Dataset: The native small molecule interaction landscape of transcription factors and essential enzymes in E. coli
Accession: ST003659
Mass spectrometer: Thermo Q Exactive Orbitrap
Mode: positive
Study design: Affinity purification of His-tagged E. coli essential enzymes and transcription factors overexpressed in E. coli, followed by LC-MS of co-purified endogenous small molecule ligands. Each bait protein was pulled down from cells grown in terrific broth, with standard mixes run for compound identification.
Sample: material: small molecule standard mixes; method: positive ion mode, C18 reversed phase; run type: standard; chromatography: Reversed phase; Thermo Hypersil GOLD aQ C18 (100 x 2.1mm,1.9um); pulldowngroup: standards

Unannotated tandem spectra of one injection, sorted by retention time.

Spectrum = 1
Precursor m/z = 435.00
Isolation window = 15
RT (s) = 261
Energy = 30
MZ, height [%]
76.0399, 38
81.0705, 17
95.0858, 18
105.0700, 19
107.0857, 16
109.1015, 18
119.0856, 38
158.0815, 18
209.1322, 20
213.1644, 17
227.1433, 19
319.2419, 21
337.2512, 43
338.2552, 16
412.2841, 98
413.2868, 37
430.2955, 100
431.2969, 46

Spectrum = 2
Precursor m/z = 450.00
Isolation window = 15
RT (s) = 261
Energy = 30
MZ, height [%]
57.0707, 7
95.0860, 6
119.0858, 9
149.0234, 10
271.0598, 100
272.0633, 17
399.1717, 18
400.1733, 7
412.2845, 13
428.1342, 21
429.1371, 7
430.2979, 13
443.2330, 74
444.2341, 34
445.1600, 17
445.2380, 8
447.0936, 19
448.3081, 8

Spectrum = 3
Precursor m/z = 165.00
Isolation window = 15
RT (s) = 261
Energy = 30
MZ, height [%]
72.9377, 13
81.0704, 13
84.9602, 19
89.0714, 12
90.9481, 22
95.0495, 100
104.9636, 23
107.0859, 11
109.0650, 16
121.0285, 13
122.9740, 22
123.0805, 15
132.9585, 23
149.0597, 16
150.9688, 13
158.1538, 11
163.0388, 16
165.1273, 18

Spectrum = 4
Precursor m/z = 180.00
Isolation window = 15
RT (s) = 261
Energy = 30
MZ, height [%]
51.9408, 48
61.0114, 37
79.0217, 39
81.0704, 39
105.0337, 56
119.9510, 52
123.0804, 45
130.0650, 41
132.9588, 60
134.9561, 52
149.0233, 66
150.9510, 100
152.9666, 52
159.0131, 50
163.9769, 50
168.9615, 48
177.9562, 33
179.0336, 79

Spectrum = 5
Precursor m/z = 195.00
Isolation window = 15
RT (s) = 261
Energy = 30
MZ, height [%]
67.0548, 5
74.0968, 7
83.0860, 4
95.0496, 38
95.0861, 5
121.0286, 7
123.0805, 7
135.0437, 6
149.0591, 10
166.0648, 6
167.0719, 100
168.0751, 14
184.0758, 5
194.1174, 8
195.1011, 5

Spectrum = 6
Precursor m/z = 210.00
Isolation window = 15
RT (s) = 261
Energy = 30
MZ, height [%]
57.0706, 61
67.0549, 34
81.0704, 48
83.0860, 32
93.0371, 34
93.0702, 32
95.0495, 68
95.0859, 59
107.0857, 34
109.1015, 38
121.1010, 33
141.0003, 91
158.0271, 53
165.1273, 34
202.9639, 46
207.1380, 100
209.1166, 34
209.1531, 75

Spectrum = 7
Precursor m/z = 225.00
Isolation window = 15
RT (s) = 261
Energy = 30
MZ, height [%]
57.0707, 25
69.0705, 21
79.0549, 22
81.0704, 25
93.0703, 57
95.0495, 41
95.0860, 36
107.0859, 20
109.1015, 21
121.0649, 24
121.1012, 23
141.0005, 34
165.0547, 35
192.9618, 21
219.0473, 21
222.1116, 22
224.1281, 100
225.0427, 73

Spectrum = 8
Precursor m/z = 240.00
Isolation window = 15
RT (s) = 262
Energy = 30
MZ, height [%]
167.0727, 10
174.0370, 6
198.0370, 22
199.0448, 91
200.0526, 100
201.0558, 13
202.0318, 26
202.0487, 4
226.0319, 46
227.0356, 6
229.0191, 6
230.0276, 5
240.0475, 44

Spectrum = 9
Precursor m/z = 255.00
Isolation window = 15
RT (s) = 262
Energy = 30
MZ, height [%]
51.9408, 8
57.0706, 15
67.0550, 5
69.0705, 7
81.0704, 8
93.0370, 6
95.0858, 9
98.9846, 6
107.0860, 5
109.1016, 6
209.1168, 9
215.0393, 6
218.8690, 6
226.0315, 5
241.0553, 100
242.0586, 16
254.0633, 11
255.0654, 43

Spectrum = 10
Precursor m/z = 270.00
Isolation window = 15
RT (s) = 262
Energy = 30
MZ, height [%]
51.9407, 38
57.0707, 100
67.0548, 26
69.0707, 40
71.0862, 33
81.0705, 43
83.0862, 33
93.0371, 32
95.0859, 48
109.1013, 40
153.0183, 33
209.1171, 40
218.8682, 93
241.0551, 85
250.0897, 29
256.0421, 49
265.1791, 50
270.0583, 70

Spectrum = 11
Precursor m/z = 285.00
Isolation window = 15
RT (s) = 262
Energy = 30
MZ, height [%]
51.9407, 38
57.0706, 73
67.0549, 38
69.0705, 51
81.0705, 77
83.0861, 45
89.0602, 38
93.0372, 33
93.0704, 34
95.0859, 74
99.0810, 42
109.1016, 46
121.1013, 36
149.0232, 39
181.0716, 40
218.8685, 76
220.8849, 45
283.2628, 100

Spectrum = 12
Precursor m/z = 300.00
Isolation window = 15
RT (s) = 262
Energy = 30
MZ, height [%]
57.0706, 76
69.0705, 21
81.0703, 18
83.0859, 20
95.0860, 26
105.0338, 21
109.1016, 18
149.0596, 17
163.1116, 18
203.1431, 17
209.1166, 16
218.8683, 29
219.1741, 96
220.1781, 23
233.0442, 16
237.1122, 48
293.1743, 100
294.1776, 23
